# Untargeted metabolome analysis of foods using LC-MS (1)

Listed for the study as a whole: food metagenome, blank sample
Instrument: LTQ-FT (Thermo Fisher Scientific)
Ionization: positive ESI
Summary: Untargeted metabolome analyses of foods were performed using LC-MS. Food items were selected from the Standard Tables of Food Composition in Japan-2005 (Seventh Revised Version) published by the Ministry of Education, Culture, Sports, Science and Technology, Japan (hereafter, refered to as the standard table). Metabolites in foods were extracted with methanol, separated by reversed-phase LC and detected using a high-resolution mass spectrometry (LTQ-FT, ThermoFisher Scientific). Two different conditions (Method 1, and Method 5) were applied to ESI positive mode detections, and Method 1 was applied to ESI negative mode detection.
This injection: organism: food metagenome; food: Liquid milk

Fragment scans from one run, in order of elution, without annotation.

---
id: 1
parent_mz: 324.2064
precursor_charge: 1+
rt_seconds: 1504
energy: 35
peaks:
- [162.886, 0.014]
- [240.923, 0.011]
- [252.743, 0.015]
- [259.108, 0.039]
- [268.115, 0.247]
- [269.179, 1.000]
- [270.963, 0.066]
- [288.126, 0.015]
- [288.976, 0.042]
- [297.093, 0.012]

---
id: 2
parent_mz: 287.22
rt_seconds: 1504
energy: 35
peaks:
- [99.042, 0.148]
- [174.921, 0.137]
- [241.200, 0.138]
- [243.182, 0.173]
- [244.113, 0.315]
- [246.133, 0.379]
- [259.271, 0.170]
- [264.001, 0.210]
- [269.154, 1.000]
- [269.936, 0.372]

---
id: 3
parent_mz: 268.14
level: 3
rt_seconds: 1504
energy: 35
peaks:
- [212.074, 1.000]
- [252.211, 0.079]

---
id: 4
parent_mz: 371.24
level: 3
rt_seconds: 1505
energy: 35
peaks:
- [128.509, 0.118]
- [129.162, 0.080]
- [225.115, 0.157]
- [243.247, 1.000]
- [258.087, 0.272]
- [325.372, 0.041]
- [326.280, 0.239]
- [342.816, 0.321]
- [343.428, 0.261]
- [353.189, 0.496]

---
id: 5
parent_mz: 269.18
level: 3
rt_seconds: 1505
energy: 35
peaks:
- [167.247, 0.026]
- [185.073, 0.022]
- [212.049, 0.220]
- [213.105, 1.000]
- [226.328, 0.045]
- [253.146, 0.091]

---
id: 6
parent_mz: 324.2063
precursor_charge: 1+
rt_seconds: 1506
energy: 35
peaks:
- [212.038, 0.031]
- [268.168, 1.000]

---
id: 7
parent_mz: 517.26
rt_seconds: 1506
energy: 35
peaks:
- [243.111, 0.089]
- [258.267, 0.089]
- [260.241, 0.142]
- [326.155, 0.026]
- [343.243, 0.249]
- [352.986, 0.033]
- [371.226, 1.000]
- [397.304, 0.013]
- [404.913, 0.016]
- [499.358, 0.083]

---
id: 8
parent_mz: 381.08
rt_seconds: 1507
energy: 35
peaks:
- [259.233, 0.096]
- [266.192, 0.333]
- [321.940, 0.097]
- [360.698, 0.595]
- [363.308, 1.000]
- [374.384, 0.110]

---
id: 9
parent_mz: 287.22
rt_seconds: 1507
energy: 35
peaks:
- [149.123, 0.172]
- [175.070, 0.260]
- [199.080, 0.536]
- [222.950, 0.468]
- [224.803, 0.203]
- [226.086, 0.283]
- [240.892, 0.094]
- [252.906, 0.427]
- [269.037, 1.000]
- [270.051, 0.278]

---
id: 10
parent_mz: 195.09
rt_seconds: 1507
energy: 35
peaks:
- [88.901, 0.053]
- [110.077, 0.028]
- [133.049, 0.048]
- [137.938, 1.000]
- [151.095, 0.019]
- [152.097, 0.012]
- [167.098, 0.039]
- [176.942, 0.274]

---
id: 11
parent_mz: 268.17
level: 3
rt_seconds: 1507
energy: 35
peaks:
- [166.109, 0.017]
- [183.973, 0.019]
- [212.153, 1.000]
- [252.227, 0.061]

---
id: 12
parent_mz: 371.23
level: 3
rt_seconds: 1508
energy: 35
peaks:
- [167.008, 0.032]
- [184.966, 0.038]
- [197.170, 0.327]
- [225.299, 0.046]
- [243.117, 1.000]
- [296.355, 0.039]
- [300.168, 0.346]
- [325.421, 0.205]
- [343.131, 0.931]
- [353.005, 0.141]

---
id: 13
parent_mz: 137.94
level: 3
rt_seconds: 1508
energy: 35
peaks:
- [68.994, 0.237]
- [83.082, 0.204]
- [95.027, 0.168]
- [109.923, 1.000]
- [111.060, 0.212]

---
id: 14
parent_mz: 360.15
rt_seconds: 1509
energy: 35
peaks:
- [141.655, 0.374]
- [245.357, 0.459]
- [324.212, 0.333]
- [325.099, 0.394]
- [343.045, 1.000]

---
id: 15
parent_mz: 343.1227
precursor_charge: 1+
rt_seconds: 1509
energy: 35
peaks:
- [144.955, 0.106]
- [186.996, 0.063]
- [218.151, 0.069]
- [239.219, 0.255]
- [246.891, 0.158]
- [297.133, 0.106]
- [301.813, 0.124]
- [307.794, 0.118]
- [324.869, 1.000]

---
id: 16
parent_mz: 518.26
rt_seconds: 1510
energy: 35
peaks:
- [261.145, 0.125]
- [327.375, 0.204]
- [344.323, 0.613]
- [353.268, 0.230]
- [370.731, 0.185]
- [371.716, 0.837]
- [372.361, 1.000]
- [469.537, 0.106]
- [473.190, 0.114]
- [499.342, 0.140]

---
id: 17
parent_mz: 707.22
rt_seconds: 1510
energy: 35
peaks:
- [365.334, 1.000]
- [556.120, 0.019]
- [609.054, 0.188]
- [636.024, 0.166]
- [689.144, 0.130]

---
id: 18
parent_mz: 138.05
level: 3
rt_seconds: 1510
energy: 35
peaks:
- [68.976, 0.052]
- [110.052, 1.000]
- [111.047, 0.075]

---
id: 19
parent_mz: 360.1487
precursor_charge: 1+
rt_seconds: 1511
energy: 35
peaks:
- [249.929, 0.184]
- [254.937, 0.144]
- [333.104, 0.327]
- [343.184, 1.000]

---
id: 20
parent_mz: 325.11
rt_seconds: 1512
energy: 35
peaks:
- [126.979, 0.017]
- [162.800, 0.030]
- [213.107, 0.014]
- [241.282, 0.017]
- [253.072, 0.021]
- [268.218, 0.598]
- [269.154, 1.000]
- [270.985, 0.015]
- [288.895, 0.088]
- [307.324, 0.042]

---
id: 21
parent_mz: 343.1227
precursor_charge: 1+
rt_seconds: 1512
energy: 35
peaks:
- [113.060, 0.188]
- [162.895, 0.098]
- [212.145, 0.146]
- [229.083, 0.133]
- [279.331, 0.057]
- [294.280, 0.088]
- [302.260, 0.082]
- [313.944, 0.151]
- [320.081, 0.137]
- [325.142, 1.000]

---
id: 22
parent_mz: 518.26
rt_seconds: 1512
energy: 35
peaks:
- [371.161, 0.465]
- [372.192, 1.000]
- [380.342, 0.282]
- [454.885, 0.390]

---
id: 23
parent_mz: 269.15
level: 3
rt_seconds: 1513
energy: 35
peaks:
- [119.809, 0.021]
- [121.099, 0.011]
- [185.183, 0.013]
- [212.089, 0.365]
- [213.148, 1.000]
- [253.149, 0.108]

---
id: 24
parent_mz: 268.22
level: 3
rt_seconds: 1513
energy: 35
peaks:
- [128.897, 0.018]
- [184.045, 0.021]
- [212.093, 1.000]
- [213.245, 0.100]
- [252.183, 0.132]

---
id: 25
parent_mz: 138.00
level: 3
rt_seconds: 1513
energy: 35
peaks:
- [68.991, 0.082]
- [109.912, 1.000]

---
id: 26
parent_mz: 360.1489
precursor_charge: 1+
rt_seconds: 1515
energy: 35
peaks:
- [233.958, 0.025]
- [255.925, 0.027]
- [314.062, 0.066]
- [317.303, 0.051]
- [321.306, 0.065]
- [325.035, 0.231]
- [332.160, 0.029]
- [342.072, 0.254]
- [342.933, 1.000]
- [350.852, 0.244]

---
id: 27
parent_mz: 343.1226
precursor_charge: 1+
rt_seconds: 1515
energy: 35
peaks:
- [227.035, 0.403]
- [290.332, 0.352]
- [298.257, 0.113]
- [301.325, 0.231]
- [322.846, 0.623]
- [324.859, 1.000]
- [326.218, 0.840]
- [331.833, 0.896]
- [333.742, 0.583]

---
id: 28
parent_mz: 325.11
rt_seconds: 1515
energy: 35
peaks:
- [162.829, 0.025]
- [184.114, 0.017]
- [213.181, 0.075]
- [268.253, 0.791]
- [269.234, 1.000]
- [270.788, 0.021]
- [288.986, 0.087]

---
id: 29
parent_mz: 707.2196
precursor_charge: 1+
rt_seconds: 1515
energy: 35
peaks:
- [365.247, 1.000]
- [495.092, 0.612]
- [497.381, 0.080]
- [587.479, 0.126]
- [609.064, 0.337]
- [684.524, 0.548]

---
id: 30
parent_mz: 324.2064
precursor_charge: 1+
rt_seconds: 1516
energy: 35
peaks:
- [162.833, 0.021]
- [212.143, 0.017]
- [213.225, 0.017]
- [258.829, 0.014]
- [269.173, 1.000]
- [271.147, 0.040]
- [288.176, 0.011]
- [288.881, 0.095]
- [307.166, 0.024]

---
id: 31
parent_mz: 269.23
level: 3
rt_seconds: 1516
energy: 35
peaks:
- [184.216, 0.017]
- [197.123, 0.021]
- [212.067, 0.235]
- [213.129, 1.000]
- [252.320, 0.047]
- [253.115, 0.022]

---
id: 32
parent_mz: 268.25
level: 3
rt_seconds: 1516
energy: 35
peaks:
- [212.072, 1.000]
- [212.940, 0.261]

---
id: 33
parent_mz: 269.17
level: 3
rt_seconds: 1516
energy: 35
peaks:
- [121.859, 0.020]
- [184.226, 0.025]
- [209.906, 0.013]
- [212.016, 0.290]
- [213.097, 1.000]
- [237.164, 0.012]
- [239.258, 0.011]
- [253.114, 0.113]

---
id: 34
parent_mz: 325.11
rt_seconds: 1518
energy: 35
peaks:
- [213.134, 0.053]
- [258.744, 0.026]
- [268.134, 0.862]
- [269.178, 1.000]
- [288.940, 0.184]
- [297.215, 0.021]
- [307.128, 0.070]
- [308.085, 0.051]
- [309.318, 0.024]
- [316.256, 0.025]

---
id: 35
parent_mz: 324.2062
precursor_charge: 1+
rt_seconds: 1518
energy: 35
peaks:
- [163.068, 0.016]
- [212.061, 0.033]
- [213.081, 0.032]
- [268.203, 0.282]
- [269.264, 1.000]
- [271.157, 0.042]
- [288.813, 0.107]
- [291.937, 0.018]
- [316.352, 0.014]
- [318.912, 0.033]

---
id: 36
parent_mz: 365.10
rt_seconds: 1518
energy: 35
peaks:
- [204.207, 0.027]
- [287.162, 0.072]
- [305.215, 0.920]
- [309.140, 0.089]
- [324.036, 0.077]
- [347.037, 1.000]

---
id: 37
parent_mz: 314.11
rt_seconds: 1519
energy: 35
peaks:
- [136.046, 0.029]
- [182.050, 1.000]
- [248.184, 0.117]
- [278.013, 0.049]
- [296.189, 0.116]

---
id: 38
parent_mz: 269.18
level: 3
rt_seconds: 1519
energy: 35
peaks:
- [184.185, 0.021]
- [212.105, 0.424]
- [213.130, 1.000]
- [252.214, 0.037]
- [253.092, 0.090]

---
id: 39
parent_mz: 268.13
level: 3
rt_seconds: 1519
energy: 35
peaks:
- [183.137, 0.010]
- [212.117, 1.000]
- [252.169, 0.087]

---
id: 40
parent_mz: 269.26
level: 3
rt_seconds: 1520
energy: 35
peaks:
- [134.088, 0.022]
- [155.246, 0.011]
- [158.165, 0.028]
- [167.002, 0.019]
- [183.873, 0.011]
- [212.206, 0.287]
- [213.124, 1.000]
- [253.197, 0.122]

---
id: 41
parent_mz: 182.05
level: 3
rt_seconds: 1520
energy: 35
peaks:
- [154.176, 1.000]
- [165.113, 0.615]

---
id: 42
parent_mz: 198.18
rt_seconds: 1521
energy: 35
peaks:
- [93.031, 0.463]
- [96.908, 1.000]
- [107.026, 0.624]
- [110.997, 0.591]
- [114.075, 0.763]
- [121.051, 0.600]
- [156.139, 0.576]
- [157.002, 0.407]
- [163.043, 0.513]
- [180.095, 0.854]

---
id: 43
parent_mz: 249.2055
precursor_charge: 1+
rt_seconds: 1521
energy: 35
peaks:
- [117.011, 0.028]
- [132.977, 0.033]
- [172.942, 1.000]
- [174.967, 0.038]
- [175.992, 0.062]
- [185.865, 0.054]
- [193.200, 0.085]
- [202.820, 0.024]
- [231.002, 0.086]
- [232.006, 0.029]

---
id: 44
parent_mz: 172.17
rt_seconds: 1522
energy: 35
peaks:
- [59.897, 0.019]
- [88.036, 0.021]
- [110.852, 0.083]
- [112.031, 0.089]
- [114.062, 0.035]
- [130.824, 1.000]
- [153.951, 0.334]
- [154.997, 0.017]

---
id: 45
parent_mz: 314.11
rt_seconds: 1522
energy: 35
peaks:
- [182.028, 1.000]
- [211.808, 0.012]
- [224.077, 0.029]
- [248.148, 0.073]
- [255.266, 0.045]
- [269.949, 0.031]
- [272.822, 0.013]
- [278.146, 0.012]
- [296.040, 0.148]

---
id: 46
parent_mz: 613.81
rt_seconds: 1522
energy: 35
peaks:
- [339.325, 0.386]
- [356.218, 0.375]
- [497.890, 0.292]
- [568.082, 0.381]
- [577.792, 0.577]
- [593.520, 0.548]
- [595.136, 0.670]
- [596.374, 1.000]

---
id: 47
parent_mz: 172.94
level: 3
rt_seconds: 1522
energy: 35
peaks:
- [58.975, 1.000]
- [114.010, 0.369]
- [114.804, 0.473]
- [117.012, 0.823]

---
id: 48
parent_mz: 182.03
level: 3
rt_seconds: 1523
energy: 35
peaks:
- [139.010, 0.078]
- [141.262, 0.169]
- [154.075, 0.330]
- [164.973, 1.000]

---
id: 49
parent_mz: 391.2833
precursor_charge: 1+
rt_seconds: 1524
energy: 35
peaks:
- [148.953, 1.000]
- [149.929, 0.495]
- [166.855, 0.152]
- [279.083, 0.399]
- [279.874, 0.616]
- [293.888, 0.085]
- [317.173, 0.044]
- [331.975, 0.318]
- [362.975, 0.132]
- [375.316, 0.054]

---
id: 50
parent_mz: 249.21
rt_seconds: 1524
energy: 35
peaks:
- [100.988, 0.030]
- [114.915, 0.286]
- [172.865, 1.000]
- [174.964, 0.072]
- [181.003, 0.041]
- [189.117, 0.028]
- [190.783, 0.029]
- [203.070, 0.028]
- [217.093, 0.033]
- [231.057, 0.109]

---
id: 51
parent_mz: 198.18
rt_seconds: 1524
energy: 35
peaks:
- [81.014, 0.271]
- [83.015, 0.880]
- [96.871, 1.000]
- [107.031, 0.822]
- [121.093, 0.309]
- [123.076, 0.374]
- [152.156, 0.444]
- [162.207, 0.830]
- [162.918, 0.251]
- [193.200, 0.214]

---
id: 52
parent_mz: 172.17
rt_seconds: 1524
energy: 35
peaks:
- [56.942, 0.026]
- [89.091, 0.014]
- [111.926, 0.021]
- [130.864, 1.000]
- [131.903, 0.056]
- [143.926, 0.033]
- [153.943, 0.366]
- [155.047, 0.101]

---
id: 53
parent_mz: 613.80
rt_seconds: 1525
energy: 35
peaks:
- [341.047, 0.707]
- [451.222, 0.661]
- [481.813, 1.000]
- [557.144, 0.678]
- [566.418, 0.614]
- [577.225, 0.272]
- [595.049, 0.272]
- [595.860, 0.320]

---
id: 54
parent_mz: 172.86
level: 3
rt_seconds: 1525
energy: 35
peaks:
- [58.926, 1.000]
- [115.185, 0.949]
- [117.251, 0.802]

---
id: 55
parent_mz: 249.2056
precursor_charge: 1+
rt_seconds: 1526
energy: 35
peaks:
- [114.857, 0.392]
- [116.911, 0.182]
- [135.082, 0.013]
- [172.958, 1.000]
- [174.955, 0.122]
- [221.147, 0.022]
- [231.030, 0.028]

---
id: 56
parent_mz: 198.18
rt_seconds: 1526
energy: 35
peaks:
- [80.946, 0.438]
- [82.894, 0.876]
- [96.964, 1.000]
- [106.967, 0.445]
- [110.906, 0.443]
- [114.069, 0.575]
- [121.015, 0.500]
- [128.084, 0.466]
- [162.942, 0.427]
- [179.966, 0.595]

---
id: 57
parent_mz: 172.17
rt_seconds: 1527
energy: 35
peaks:
- [111.849, 0.027]
- [112.922, 0.107]
- [115.913, 0.119]
- [126.162, 0.079]
- [130.911, 1.000]
- [154.077, 0.251]
- [155.062, 0.159]

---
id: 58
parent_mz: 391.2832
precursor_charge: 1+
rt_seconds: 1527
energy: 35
peaks:
- [149.028, 1.000]
- [149.876, 0.253]
- [168.093, 0.112]
- [260.105, 0.166]
- [261.005, 0.291]
- [261.922, 0.477]
- [280.240, 0.166]
- [356.400, 0.195]
- [362.329, 0.297]
- [374.149, 0.175]

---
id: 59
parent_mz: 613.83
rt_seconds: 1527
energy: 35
peaks:
- [163.893, 1.000]
- [247.218, 0.141]
- [249.031, 0.330]
- [403.084, 0.391]
- [422.104, 0.142]
- [492.268, 0.352]
- [565.234, 0.667]
- [586.017, 0.132]
- [605.923, 0.181]
- [607.277, 0.123]

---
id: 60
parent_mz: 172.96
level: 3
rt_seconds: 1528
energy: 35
peaks:
- [59.082, 0.170]
- [71.971, 0.588]
- [113.672, 0.875]
- [114.869, 1.000]
- [116.557, 0.879]
- [137.023, 0.152]
